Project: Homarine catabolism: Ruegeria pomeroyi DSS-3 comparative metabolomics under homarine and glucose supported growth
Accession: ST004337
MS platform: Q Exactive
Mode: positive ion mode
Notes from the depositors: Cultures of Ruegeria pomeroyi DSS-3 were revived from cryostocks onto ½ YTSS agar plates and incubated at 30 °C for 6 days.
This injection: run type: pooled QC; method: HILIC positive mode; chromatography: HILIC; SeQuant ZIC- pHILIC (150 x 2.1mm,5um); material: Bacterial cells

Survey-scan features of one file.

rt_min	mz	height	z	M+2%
11.06	120.0778	2.7e4	-	-
11.06	124.1001	2.3e4	-	-
11.06	261.1207	2.2e4	-	-
11.06	226.9889	2.0e4	-	-
11.07	100.0760	1.1e5	-	-
11.07	105.0449	3.4e4	-	-
11.07	124.0869	3.1e4	-	-
11.07	226.0496	2.2e4	-	-
11.07	252.1438	4.1e4	-	-
11.07	128.0342	3.1e4	-	-
11.07	147.5409	3.1e4	-	-
11.07	521.1061	2.8e4	-	-
11.07	117.1136	2.6e4	-	-
11.07	294.2060	2.2e4	-	-
11.07	87.0921	8.5e4	-	-
11.07	141.0735	5.9e4	-	-
11.07	133.0607	5.1e4	-	-
11.07	87.0558	4.6e4	-	-
11.07	103.0869	4.2e4	-	-
11.07	89.0714	3.9e4	-	-
11.07	85.0418	3.5e4	-	-
11.07	82.0657	3.5e4	-	-
11.07	76.0763	3.0e4	-	-
11.07	112.0871	3.0e4	-	-
11.07	73.0403	3.0e4	-	-
11.07	181.0112	2.9e4	-	-
11.07	114.0663	2.8e4	-	-
11.07	180.1208	2.5e4	-	-
11.07	116.0820	1.9e4	-	-
11.07	179.1258	1.9e4	-	-
11.08	164.1008	5.1e4	-	-
11.08	145.0607	4.1e4	-	-
11.08	149.0769	2.8e4	-	-
11.08	205.1293	7.3e4	-	-
11.08	128.1070	1.9e4	-	-
11.09	102.0341	4.0e4	-	-
11.09	349.0735	2.8e4	-	-
11.09	426.0470	2.4e4	-	-
11.09	161.1284	3.4e4	-	-
11.09	543.0879	3.1e4	-	-
11.09	474.9965	2.1e4	-	-
11.09	168.1209	3.1e4	-	-
11.09	129.9716	2.2e4	-	-
11.09	67.0423	2.1e4	-	-
11.10	147.1703	4.0e4	-	-
11.10	290.2686	2.7e4	-	-
11.10	376.0405	2.5e4	-	-
11.10	130.1277	2.3e4	-	-
11.10	230.2477	2.3e4	-	-
11.10	157.1699	2.2e4	-	-
11.10	100.0397	3.3e4	-	-
11.10	195.1224	2.2e4	-	-
11.10	135.1015	2.1e4	-	-
11.10	208.0271	2.1e4	-	-
11.11	85.0418	3.9e4	-	-
11.11	155.0425	3.2e4	-	-
11.11	220.1330	3.1e4	-	-
11.11	146.0924	2.1e4	-	-
11.11	354.0586	1.5e5	1	-
11.11	64.0165	9.0e4	-	-
11.11	60.0673	2.8e4	-	-
11.12	69.0454	2.3e4	-	-
11.12	130.0774	1.9e4	-	-
11.12	242.2224	3.1e4	-	-
11.12	256.2633	2.3e4	-	-
11.13	142.0502	5.2e4	-	-
11.13	119.0715	2.9e4	-	-
11.13	85.0765	1.9e4	-	-
11.13	352.0581	4.3e4	-	-
11.13	278.9029	2.1e4	-	-
11.13	375.0371	1.6e5	-	-
11.13	117.0660	3.0e4	-	-
11.13	432.0344	2.9e4	-	-
11.13	509.0098	2.6e4	-	-
11.14	114.0552	2.1e4	-	-
11.14	348.0700	1.4e5	-	-
11.15	431.0325	1.6e5	-	-
11.15	397.0190	3.4e4	-	-
11.15	122.0813	2.1e4	-	-
11.16	173.0920	9.2e4	-	-
11.16	103.0869	2.9e4	-	-
11.16	453.0145	7.9e4	-	-
11.16	142.0503	5.0e4	-	-
11.16	63.0641	2.2e4	-	-
11.16	370.0521	2.0e4	-	-
11.16	106.0527	2.0e4	-	-
11.17	217.0818	4.1e4	-	-
11.18	261.1208	3.8e4	-	-
11.19	123.0404	3.6e4	-	-
11.19	120.0656	5.9e4	-	-
11.19	140.0372	2.1e4	-	-
11.19	239.0636	1.9e4	-	-
11.20	203.0525	7.1e4	-	-
11.20	295.0955	2.5e4	-	-
11.21	140.0498	2.9e4	-	-
11.21	316.1882	2.3e4	-	-
11.22	162.0759	9.3e4	1	-
11.22	244.0926	3.6e4	-	-
11.22	137.0651	2.3e4	-	-
11.23	686.0980	5.8e4	-	-
